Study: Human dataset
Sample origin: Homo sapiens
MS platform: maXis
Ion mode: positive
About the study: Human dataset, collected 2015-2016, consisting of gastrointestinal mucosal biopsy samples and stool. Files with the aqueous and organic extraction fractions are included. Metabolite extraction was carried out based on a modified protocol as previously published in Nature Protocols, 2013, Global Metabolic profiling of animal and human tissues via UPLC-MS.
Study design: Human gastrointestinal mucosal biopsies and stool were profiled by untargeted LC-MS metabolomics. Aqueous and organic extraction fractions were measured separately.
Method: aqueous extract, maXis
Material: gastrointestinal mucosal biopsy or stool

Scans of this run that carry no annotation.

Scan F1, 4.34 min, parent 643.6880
```
102.061	0.418
120.087	0.457
129.110	1.000
169.106	0.243
185.102	0.359
200.153	0.215
201.129	0.286
203.110	0.232
217.095	0.220
226.129	0.284
226.164	0.287
227.078	0.234
230.162	0.309
245.091	0.263
247.083	0.302
263.152	0.636
298.187	0.263
397.269	0.298
```

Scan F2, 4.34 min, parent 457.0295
```
104.058	0.256
110.077	0.670
120.087	0.408
129.109	1.000
130.091	0.322
143.088	0.872
146.068	0.283
147.122	0.266
155.090	0.318
173.137	0.333
185.103	0.431
191.095	0.389
213.099	0.316
223.165	0.318
226.165	0.451
235.120	0.324
251.161	0.521
263.114	0.286
```

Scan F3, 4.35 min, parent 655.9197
```
110.078	0.305
120.090	0.296
129.071	0.197
129.108	1.000
136.083	0.315
141.108	0.206
155.087	0.182
157.142	0.204
173.139	0.184
175.126	0.289
187.117	0.221
200.149	0.202
201.132	0.285
256.176	0.207
294.158	0.363
312.170	0.706
313.175	0.239
383.211	0.552
```

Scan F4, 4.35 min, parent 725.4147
```
98.066	0.323
126.061	0.370
129.109	0.489
136.084	0.370
155.089	0.232
175.130	0.318
183.158	0.315
185.173	0.232
195.123	0.254
200.148	1.000
201.133	0.265
211.154	0.465
212.148	0.352
228.144	0.440
325.200	0.491
514.947	0.287
579.319	0.226
579.652	0.247
```

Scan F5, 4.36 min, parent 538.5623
```
120.087	0.615
129.109	1.000
171.122	0.178
181.105	0.180
199.118	0.230
200.113	0.147
201.133	0.110
218.123	0.188
221.138	0.213
226.130	0.300
226.166	0.333
240.146	0.230
249.137	0.137
276.183	0.134
277.134	0.125
298.154	0.253
315.182	0.506
433.231	0.146
```

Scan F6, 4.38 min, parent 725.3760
```
120.079	0.467
126.052	0.455
129.102	1.000
136.079	0.357
155.079	0.643
169.097	0.391
175.117	0.527
183.151	0.730
185.092	0.391
195.112	0.444
200.140	0.576
212.104	0.364
217.081	0.364
226.156	0.471
325.186	0.413
326.188	0.362
546.940	0.415
722.854	0.455
```

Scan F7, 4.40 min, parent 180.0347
```
91.040	0.032
94.041	0.035
100.930	0.032
106.031	0.069
107.035	0.049
110.003	0.040
113.965	0.038
118.071	0.035
137.016	0.574
138.020	0.077
138.090	0.031
141.958	0.038
149.817	0.042
160.913	0.043
165.012	1.000
166.013	0.177
167.007	0.047
180.035	0.187
```

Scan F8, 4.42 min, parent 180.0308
```
94.056	0.053
96.891	0.054
103.032	0.071
106.028	0.065
113.960	0.063
120.077	0.106
123.965	0.062
136.924	0.061
137.013	0.794
138.018	0.139
139.009	0.053
147.169	0.061
149.024	0.063
165.008	1.000
165.984	0.049
166.010	0.130
167.002	0.072
180.030	0.096
```

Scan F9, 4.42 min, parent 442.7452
```
120.078	0.112
129.099	0.566
143.077	0.478
147.108	0.175
155.078	0.260
173.123	0.200
183.108	0.185
185.088	0.328
191.078	0.179
200.134	0.156
201.118	1.000
213.082	0.719
226.148	0.306
229.112	0.179
246.172	0.117
283.168	0.204
382.234	0.141
441.191	0.220
```

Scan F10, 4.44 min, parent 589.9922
```
110.068	0.304
127.085	0.342
129.099	1.000
130.084	0.252
130.102	0.228
136.076	0.249
143.081	0.281
155.077	0.319
173.124	0.481
185.088	0.572
187.104	0.326
201.118	0.665
213.080	0.665
215.102	0.354
228.129	0.262
229.115	0.277
441.187	0.278
528.334	0.232
```

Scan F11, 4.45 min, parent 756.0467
```
110.066	0.414
129.097	0.858
157.090	0.553
169.090	0.391
173.121	0.439
183.143	0.693
185.085	0.571
185.160	0.437
201.116	0.404
211.102	0.401
211.136	0.368
212.094	0.563
213.152	0.439
215.130	0.482
227.093	0.404
240.132	0.383
298.165	1.000
397.226	0.574
```

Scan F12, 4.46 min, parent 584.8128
```
102.051	0.402
110.066	0.429
120.078	0.345
129.097	1.000
136.071	0.335
141.097	0.801
145.094	0.431
147.071	0.351
155.077	0.454
169.092	0.497
169.128	0.505
175.115	0.538
209.085	0.464
227.094	0.612
254.140	0.399
262.141	0.469
270.134	0.399
355.148	0.437
```

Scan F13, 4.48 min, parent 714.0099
```
110.070	0.300
120.079	1.000
129.100	0.464
175.116	0.390
189.085	0.525
201.120	0.425
207.112	0.357
213.084	0.576
217.079	0.532
226.150	0.566
235.104	0.492
245.073	0.372
249.118	0.878
277.113	0.825
284.119	0.323
320.118	0.411
332.104	0.576
471.323	0.371
```

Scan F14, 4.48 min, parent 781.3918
```
129.099	0.339
130.048	0.334
143.078	0.239
147.074	0.298
169.095	0.298
214.115	0.745
215.120	0.282
218.108	0.469
285.150	1.000
311.167	0.505
356.188	0.627
382.204	0.312
427.222	0.914
498.255	0.542
569.294	0.278
570.284	0.284
640.330	0.311
641.325	0.281
```

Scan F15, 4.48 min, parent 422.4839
```
120.078	0.642
121.083	0.222
129.101	1.000
139.084	0.318
147.111	0.240
183.146	0.466
184.108	0.260
205.093	0.223
209.089	0.583
219.148	0.332
226.117	0.506
233.160	0.296
239.147	0.314
240.132	0.586
262.137	0.533
337.147	0.221
361.201	0.213
372.183	0.275
```

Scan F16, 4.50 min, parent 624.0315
```
393.970	0.027
455.986	0.025
475.993	0.027
477.988	0.041
540.005	0.106
558.015	0.031
622.030	1.000
```

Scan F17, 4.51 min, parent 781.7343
```
120.080	0.513
129.101	0.944
136.075	0.894
147.076	1.000
169.097	0.543
169.129	0.449
197.127	0.498
214.119	0.737
218.115	0.533
227.104	0.530
240.133	0.518
285.154	0.492
311.172	0.543
328.199	0.775
356.196	0.502
382.204	0.457
427.226	0.758
640.339	0.447
```

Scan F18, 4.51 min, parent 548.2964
```
110.071	0.423
120.079	0.538
129.102	1.000
130.051	0.261
130.107	0.293
159.087	0.418
183.151	0.332
185.093	0.266
201.087	0.266
201.122	0.450
213.086	0.277
215.103	0.293
217.135	0.270
226.120	0.527
229.118	0.368
241.081	0.252
241.127	0.436
242.186	0.243
```

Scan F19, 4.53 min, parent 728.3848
```
110.071	0.354
120.082	0.411
129.102	1.000
136.077	0.352
145.065	0.301
184.109	0.497
185.094	0.329
199.106	0.365
201.121	0.377
212.102	0.317
213.085	0.396
226.156	0.352
227.105	0.453
256.133	0.409
294.159	0.320
364.187	0.432
441.228	0.411
600.345	0.517
```

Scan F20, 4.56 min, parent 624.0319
```
393.970	0.029
455.987	0.022
475.992	0.028
477.988	0.045
540.006	0.120
558.016	0.040
622.029	1.000
624.032	0.024
```

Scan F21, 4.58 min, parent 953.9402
```
129.103	0.493
217.081	0.227
260.087	0.553
283.175	0.722
331.124	0.286
374.167	0.204
384.148	0.398
402.160	1.000
403.161	0.281
487.249	0.219
497.237	0.214
515.243	0.646
516.247	0.234
665.264	0.265
860.375	0.222
947.431	0.862
948.431	0.484
949.430	0.196
```

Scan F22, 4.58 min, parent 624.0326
```
331.953	0.020
393.969	0.029
413.975	0.021
455.985	0.027
475.991	0.026
477.988	0.047
540.004	0.126
558.015	0.036
622.029	1.000
```

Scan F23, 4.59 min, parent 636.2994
```
104.052	0.402
120.082	0.629
129.102	1.000
159.090	0.495
173.128	0.440
185.090	0.631
185.165	0.833
186.120	0.429
187.109	0.448
212.098	0.419
215.138	0.490
226.154	0.421
240.135	0.472
256.165	0.501
260.085	0.434
283.175	0.914
402.160	0.604
432.176	0.459
```

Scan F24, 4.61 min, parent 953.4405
```
129.102	0.419
136.077	0.379
187.074	0.279
260.088	0.775
283.173	0.909
284.176	0.358
331.127	0.328
357.143	0.276
374.168	0.314
384.149	0.293
402.159	1.000
515.248	0.928
516.243	0.269
614.311	0.279
665.258	0.314
860.373	0.342
947.427	0.616
948.430	0.286
```

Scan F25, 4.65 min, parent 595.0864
```
102.052	0.246
120.080	0.566
129.102	1.000
136.075	0.319
173.123	0.346
183.148	0.293
185.086	0.244
187.107	0.515
197.128	0.223
199.104	0.236
201.122	0.538
213.087	0.239
226.154	0.587
228.170	0.241
235.102	0.372
239.156	0.228
240.134	0.309
344.151	0.346
```

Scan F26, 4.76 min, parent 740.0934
```
102.058	0.329
106.046	0.332
110.072	0.436
120.079	0.702
126.056	0.351
129.103	1.000
136.074	0.360
155.082	0.597
155.122	0.372
169.132	0.521
197.129	0.391
201.118	0.462
226.152	0.375
250.127	0.332
318.181	0.346
330.142	0.332
568.340	0.490
569.346	0.552
```

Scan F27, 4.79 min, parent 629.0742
```
120.080	0.907
129.066	0.155
129.102	1.000
143.082	0.200
171.077	0.151
171.111	0.173
181.096	0.257
188.102	0.210
198.087	0.144
199.107	0.212
216.097	0.198
221.127	0.246
226.118	0.319
226.154	0.382
240.133	0.206
277.119	0.261
298.139	0.149
315.165	0.488
```

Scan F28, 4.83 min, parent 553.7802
```
104.053	0.240
110.071	0.455
127.086	0.438
129.101	0.739
155.080	0.724
158.098	1.000
173.129	0.198
183.149	0.207
200.137	0.184
203.121	0.749
204.123	0.152
213.086	0.238
225.097	0.169
228.135	0.184
229.124	0.181
243.134	0.210
312.126	0.166
330.131	0.323
```

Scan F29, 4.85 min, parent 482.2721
```
110.071	0.329
120.082	0.367
129.102	0.678
147.111	0.298
169.093	0.253
183.149	0.385
185.091	0.256
197.126	1.000
198.129	0.285
205.095	0.229
211.145	0.264
215.139	0.442
226.121	0.260
233.164	0.313
239.148	0.400
240.133	0.404
261.161	0.269
262.138	0.391
```

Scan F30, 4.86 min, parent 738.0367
```
110.072	0.352
120.079	0.491
127.087	0.226
129.102	0.479
141.100	0.236
155.084	0.260
158.098	0.536
169.098	0.289
183.147	0.549
197.126	0.236
199.069	0.400
203.120	1.000
213.087	0.331
215.140	0.225
242.145	0.307
341.147	0.228
370.239	0.235
622.027	0.226
```

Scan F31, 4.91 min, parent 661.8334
```
110.070	0.420
120.080	0.708
129.103	1.000
155.078	0.287
157.061	0.199
189.086	0.233
197.127	0.202
199.108	0.231
201.123	0.202
203.121	0.275
216.098	0.335
221.127	0.334
226.155	0.737
243.133	0.199
246.091	0.222
277.116	0.214
298.137	0.228
315.164	0.547
```

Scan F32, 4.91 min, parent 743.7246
```
110.070	0.644
120.082	0.708
129.102	1.000
159.092	0.537
167.081	0.397
169.099	0.445
173.128	0.388
185.093	0.400
186.124	0.849
199.105	0.420
201.122	0.441
226.114	0.450
226.155	0.386
228.134	0.368
303.167	0.388
359.261	0.365
602.322	0.431
659.346	0.771
```

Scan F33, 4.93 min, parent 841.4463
```
129.101	1.000
141.102	0.544
155.081	0.369
159.090	0.388
166.062	0.448
169.138	0.388
173.090	0.423
183.117	0.372
201.122	0.442
226.117	0.404
227.099	0.456
229.117	0.663
231.093	0.412
237.132	0.461
240.134	0.404
339.204	0.428
456.247	0.509
568.290	0.396
```

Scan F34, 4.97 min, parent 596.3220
```
104.052	0.172
129.101	0.310
157.097	0.207
167.082	0.130
173.128	0.239
183.112	0.238
185.092	0.420
201.123	1.000
202.126	0.163
211.107	0.135
229.117	0.499
240.133	0.130
258.143	0.182
276.155	0.119
280.163	0.123
300.153	0.218
404.249	0.242
426.236	0.125
```

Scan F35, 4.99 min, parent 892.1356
```
129.102	1.000
130.105	0.138
171.112	0.148
183.108	0.155
229.117	0.302
230.117	0.141
230.149	0.257
240.134	0.383
242.184	0.142
325.188	0.243
343.196	0.145
363.187	0.142
396.221	0.178
414.229	0.338
513.299	0.195
714.912	0.207
881.394	0.145
892.137	0.315
```

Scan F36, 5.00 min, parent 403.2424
```
115.961	0.114
120.081	0.605
129.101	1.000
143.118	0.869
144.120	0.282
171.114	0.116
199.106	0.132
209.089	0.142
226.116	0.405
227.099	0.118
235.106	0.319
242.184	0.370
243.084	0.118
244.128	0.189
254.113	0.119
272.127	0.212
327.199	0.152
357.210	0.421
```

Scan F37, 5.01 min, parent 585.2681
```
110.071	0.280
120.079	0.609
129.103	1.000
153.105	0.295
166.088	0.449
183.150	0.534
200.136	0.297
201.121	0.316
211.142	0.611
212.106	0.348
213.086	0.319
223.151	0.403
226.154	0.515
253.165	0.304
267.107	0.261
344.143	0.280
353.154	0.285
558.015	0.541
```

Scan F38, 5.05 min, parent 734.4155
```
110.071	0.271
115.087	0.252
120.079	0.507
129.101	1.000
155.080	0.457
157.097	0.249
199.105	0.313
201.086	0.283
201.121	0.384
204.093	0.259
213.087	0.434
225.102	0.265
226.153	0.461
227.103	0.398
231.101	0.271
242.112	0.315
245.083	0.263
254.150	0.453
```

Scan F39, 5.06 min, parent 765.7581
```
129.101	1.000
143.119	0.418
155.081	0.392
159.092	0.457
171.112	0.404
185.098	0.265
199.106	0.326
201.120	0.318
226.118	0.660
227.100	0.741
253.165	0.335
270.190	0.329
281.119	0.334
356.147	0.334
412.732	0.271
497.784	0.381
500.268	0.451
531.311	0.348
```

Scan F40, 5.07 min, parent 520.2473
```
110.071	0.362
120.081	0.298
136.075	0.704
162.100	0.184
166.061	0.286
174.091	0.143
192.100	0.219
193.096	0.202
207.124	0.333
235.117	0.505
236.121	0.169
237.123	1.000
238.125	0.268
257.138	0.311
285.134	0.235
364.170	0.155
382.185	0.187
497.211	0.139
```

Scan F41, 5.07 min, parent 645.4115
```
120.082	0.240
124.081	0.249
129.099	1.000
133.084	0.558
143.082	0.238
144.075	0.238
147.110	0.238
159.090	0.260
169.135	0.420
183.150	0.317
185.089	0.311
197.127	0.744
217.134	0.230
226.157	0.509
242.114	0.232
260.195	0.271
595.876	0.333
596.372	0.424
```

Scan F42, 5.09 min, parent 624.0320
```
393.969	0.034
413.975	0.024
415.970	0.020
455.986	0.034
475.993	0.031
477.988	0.050
540.005	0.130
558.014	0.041
622.029	1.000
624.030	0.022
```

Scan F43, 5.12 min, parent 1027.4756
```
129.102	0.310
168.077	0.220
186.122	0.332
187.074	0.233
241.081	0.224
253.121	0.311
260.091	0.435
283.176	0.365
331.122	0.370
374.167	0.238
384.153	0.253
402.160	1.000
515.244	0.475
516.245	0.311
614.314	0.299
729.346	0.277
860.376	0.295
959.442	0.358
```

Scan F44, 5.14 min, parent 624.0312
```
393.968	0.034
413.975	0.022
475.992	0.030
477.988	0.047
540.005	0.122
558.015	0.044
622.029	1.000
624.030	0.021
```

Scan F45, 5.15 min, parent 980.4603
```
120.079	0.439
129.103	0.745
185.090	0.398
260.087	0.862
268.166	0.430
283.174	1.000
315.130	0.313
331.126	0.473
374.169	0.362
384.153	0.483
402.159	0.711
487.246	0.318
497.230	0.347
515.243	0.648
516.238	0.333
522.305	0.313
702.393	0.515
703.387	0.328
```

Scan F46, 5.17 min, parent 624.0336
```
331.952	0.022
393.971	0.039
413.977	0.021
455.986	0.039
475.993	0.040
477.988	0.056
540.005	0.139
558.014	0.048
622.029	1.000
624.034	0.022
```

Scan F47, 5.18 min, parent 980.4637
```
129.100	0.849
159.075	0.342
168.060	0.361
169.100	0.332
216.098	0.371
226.123	0.287
240.133	0.398
243.104	0.334
258.105	0.292
260.085	0.421
283.174	1.000
331.126	0.292
357.140	0.359
384.153	0.290
402.160	0.745
505.248	0.302
515.243	0.505
540.339	0.371
```

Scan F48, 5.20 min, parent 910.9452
```
101.070	0.455
120.081	0.455
129.103	0.486
136.074	0.412
183.150	0.583
186.126	0.463
199.070	0.425
201.121	0.862
213.086	0.727
215.137	0.576
227.100	0.396
229.117	0.686
244.091	1.000
261.086	0.946
298.146	0.491
393.137	0.568
395.186	0.425
585.285	0.442
```

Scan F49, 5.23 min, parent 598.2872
```
102.054	0.085
110.070	0.089
129.102	0.126
143.084	0.082
175.087	0.089
187.085	0.112
199.105	0.080
201.123	0.140
229.118	0.079
230.111	0.100
235.141	0.099
240.134	0.094
243.148	0.119
271.153	0.088
337.142	0.095
387.956	0.090
440.210	0.084
598.286	1.000
```

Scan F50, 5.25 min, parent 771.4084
```
104.055	0.242
110.073	0.194
120.083	0.288
129.105	1.000
136.079	0.251
149.077	0.181
183.153	0.172
186.126	0.213
187.146	0.343
209.097	0.176
215.143	0.273
229.121	0.210
240.139	0.275
260.111	0.639
300.123	0.223
303.107	0.310
373.197	0.204
434.149	0.193
```

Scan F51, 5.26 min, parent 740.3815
```
103.062	0.354
110.075	0.314
120.084	0.517
129.106	1.000
136.076	0.731
141.105	0.483
169.100	0.492
175.076	0.330
187.147	0.325
197.133	0.386
198.128	0.341
226.125	0.354
226.160	0.296
229.120	0.395
235.117	0.339
237.140	0.373
582.350	0.296
737.924	0.343
```

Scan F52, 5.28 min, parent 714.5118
```
102.060	0.201
104.058	0.220
110.077	0.204
120.086	0.255
129.109	1.000
136.082	0.396
149.082	0.244
186.133	0.253
187.153	0.350
197.138	0.140
201.133	0.166
215.149	0.224
243.092	0.130
244.105	0.154
260.119	0.584
373.207	0.198
401.186	0.140
661.439	0.168
```

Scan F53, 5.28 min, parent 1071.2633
```
104.058	0.270
129.109	0.257
149.082	0.371
186.134	0.143
187.154	0.429
201.133	0.218
215.150	0.324
229.130	0.130
243.146	0.165
260.119	1.000
261.121	0.188
261.171	0.171
300.134	0.226
344.197	0.134
373.208	0.479
401.183	0.236
520.283	0.182
909.888	0.166
```

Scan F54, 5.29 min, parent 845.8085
```
104.059	0.191
120.086	0.283
129.109	1.000
136.083	0.489
149.082	0.191
166.095	0.175
172.123	0.333
186.133	0.214
187.154	0.369
201.133	0.169
212.114	0.213
215.150	0.282
217.148	0.492
226.130	0.188
243.146	0.146
260.118	0.661
373.208	0.232
401.186	0.164
```

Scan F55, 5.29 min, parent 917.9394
```
101.076	0.159
129.109	0.624
136.082	0.373
143.125	0.137
166.093	0.135
169.105	0.182
172.123	0.428
197.141	0.139
212.114	0.141
215.152	0.144
217.147	1.000
218.152	0.128
223.117	0.135
226.131	0.171
227.116	0.150
245.144	0.222
297.207	0.162
325.205	0.206
```

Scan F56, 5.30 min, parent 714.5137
```
102.061	0.157
104.059	0.163
110.077	0.141
120.087	0.419
129.109	1.000
136.083	0.382
149.082	0.147
159.099	0.124
186.133	0.150
187.154	0.219
201.134	0.160
215.151	0.129
240.111	0.114
240.147	0.150
260.120	0.390
300.136	0.134
304.131	0.104
373.207	0.120
```

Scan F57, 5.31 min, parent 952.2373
```
104.059	0.192
129.109	0.503
136.084	0.144
149.083	0.272
187.154	0.447
201.133	0.182
215.151	0.361
229.131	0.197
243.092	0.169
243.146	0.249
260.120	1.000
261.126	0.246
300.133	0.143
373.209	0.305
383.176	0.156
401.189	0.163
725.966	0.169
790.524	0.159
```

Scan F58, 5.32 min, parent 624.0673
```
331.971	0.023
393.992	0.033
413.998	0.021
456.011	0.025
476.019	0.028
478.015	0.050
540.035	0.114
558.046	0.034
622.064	1.000
624.066	0.020
```

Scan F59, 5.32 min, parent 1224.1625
```
129.109	0.195
149.082	0.194
187.154	0.245
215.150	0.173
226.171	0.141
243.094	0.142
245.143	0.131
260.119	1.000
261.122	0.289
261.177	0.168
326.214	0.138
373.208	0.292
472.277	0.134
513.332	0.157
619.364	0.142
675.423	0.176
838.539	0.144
952.612	0.153
```

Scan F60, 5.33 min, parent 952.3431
```
102.059	0.235
104.058	0.238
110.078	0.240
129.109	0.676
149.080	0.302
187.153	0.413
201.131	0.315
215.148	0.422
242.160	0.199
243.143	0.323
260.118	1.000
300.132	0.243
373.208	0.448
383.172	0.214
401.186	0.219
661.438	0.237
725.954	0.255
790.001	0.199
```

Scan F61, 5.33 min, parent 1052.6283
```
129.107	0.441
143.123	0.353
173.136	0.608
187.154	0.608
201.131	0.385
211.115	0.431
211.155	0.596
215.145	0.635
216.112	0.422
226.126	0.333
243.139	0.351
260.120	0.422
397.258	0.387
414.251	0.346
429.177	0.365
471.283	0.407
593.346	1.000
593.848	0.539
```

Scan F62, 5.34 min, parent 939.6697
```
104.058	0.351
120.085	0.302
129.108	0.988
143.123	0.326
149.081	0.380
155.090	0.280
157.105	0.318
187.151	0.538
199.115	0.393
201.133	0.494
215.148	0.342
227.113	0.785
229.128	0.331
260.118	1.000
300.137	0.387
316.201	0.296
373.202	0.481
619.354	0.290
```

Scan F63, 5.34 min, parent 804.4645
```
110.078	0.283
120.085	0.302
129.107	1.000
130.055	0.225
136.081	0.256
141.109	0.337
169.139	0.283
173.135	0.233
185.136	0.311
186.132	0.313
201.131	0.280
209.106	0.230
213.095	0.233
226.165	0.238
243.155	0.227
259.113	0.253
314.146	0.224
371.169	0.224
```

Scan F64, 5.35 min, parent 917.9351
```
120.087	0.293
129.108	0.588
130.108	0.214
136.083	0.228
159.101	0.187
166.092	0.277
169.103	0.276
169.140	0.199
172.121	0.647
212.110	0.270
215.149	0.275
217.145	1.000
226.125	0.193
227.111	0.319
244.139	0.190
245.140	0.198
297.204	0.250
325.204	0.191
```

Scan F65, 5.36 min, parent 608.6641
```
110.076	0.864
129.107	0.781
156.083	1.000
173.135	0.240
201.131	0.155
213.096	0.335
215.146	0.145
237.142	0.251
239.123	0.218
267.119	0.406
271.114	0.201
328.139	0.373
362.200	0.143
439.175	0.226
457.185	0.286
467.243	0.315
596.295	0.421
597.294	0.203
```

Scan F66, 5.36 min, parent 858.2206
```
104.057	0.238
120.086	0.342
129.108	1.000
136.082	0.230
149.079	0.389
159.098	0.198
169.140	0.198
187.151	0.400
201.131	0.198
209.102	0.210
213.098	0.290
215.148	0.313
226.128	0.217
243.146	0.263
260.117	0.540
373.203	0.344
725.961	0.243
726.457	0.230
```

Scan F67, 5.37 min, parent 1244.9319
```
129.108	0.940
130.053	0.388
130.112	0.267
136.081	0.370
186.132	0.339
187.113	0.216
200.113	0.216
230.162	0.220
240.108	0.365
242.197	0.316
257.207	0.267
258.120	0.400
312.129	0.220
329.155	1.000
358.173	0.216
458.206	0.279
459.207	0.216
481.144	0.287
```

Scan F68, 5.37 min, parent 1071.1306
```
129.109	0.557
149.081	0.560
185.099	0.241
187.149	0.240
188.155	0.212
201.130	0.211
215.150	0.215
229.125	0.303
260.117	1.000
344.195	0.264
353.244	0.200
358.181	0.224
373.206	0.495
401.182	0.211
471.277	0.220
520.276	0.347
593.841	0.247
731.458	0.207
```

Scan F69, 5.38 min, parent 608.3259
```
102.057	0.270
110.075	1.000
129.108	0.974
136.065	0.372
139.090	0.264
156.081	0.992
159.097	0.564
173.136	0.387
195.085	0.261
213.094	0.440
215.143	0.435
232.120	0.264
267.118	0.495
271.113	0.422
328.132	0.488
402.245	0.328
467.237	0.438
596.286	0.311
```

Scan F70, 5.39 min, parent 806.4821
```
110.075	0.362
120.083	0.267
129.106	0.549
157.138	0.439
173.137	0.355
177.093	0.371
185.134	1.000
187.147	0.404
199.113	0.381
200.110	0.339
211.148	0.333
215.147	0.317
240.142	0.289
284.206	0.321
286.149	0.501
290.186	0.299
357.188	0.408
470.275	0.273
```

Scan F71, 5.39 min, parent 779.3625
```
104.057	0.214
110.074	0.240
120.086	0.205
129.106	1.000
136.080	0.275
149.078	0.215
183.119	0.160
185.098	0.173
185.169	0.163
187.149	0.346
201.128	0.214
212.110	0.159
215.145	0.230
243.143	0.287
260.114	0.792
373.202	0.215
725.950	0.253
726.449	0.214
```

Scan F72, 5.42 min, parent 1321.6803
```
110.072	0.301
129.104	1.000
155.081	0.210
254.150	0.218
277.128	0.204
325.190	0.191
327.206	0.204
414.238	0.320
503.956	0.187
531.260	0.224
593.334	0.227
756.413	0.189
783.914	0.312
828.463	0.266
840.468	0.328
1311.767	0.197
1313.041	0.198
1319.777	0.231
```

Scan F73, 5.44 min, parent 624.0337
```
393.969	0.036
415.972	0.021
455.985	0.037
475.994	0.035
477.988	0.051
540.005	0.133
558.014	0.041
622.030	1.000
624.033	0.024
```

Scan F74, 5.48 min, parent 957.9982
```
110.070	0.500
129.101	0.807
136.076	1.000
159.093	0.454
185.127	0.403
201.121	0.377
226.118	0.433
226.154	0.387
244.164	0.385
245.078	0.439
312.157	0.383
330.138	0.703
340.163	0.413
358.165	0.409
401.214	0.487
411.197	0.363
429.210	0.519
443.242	0.359
```
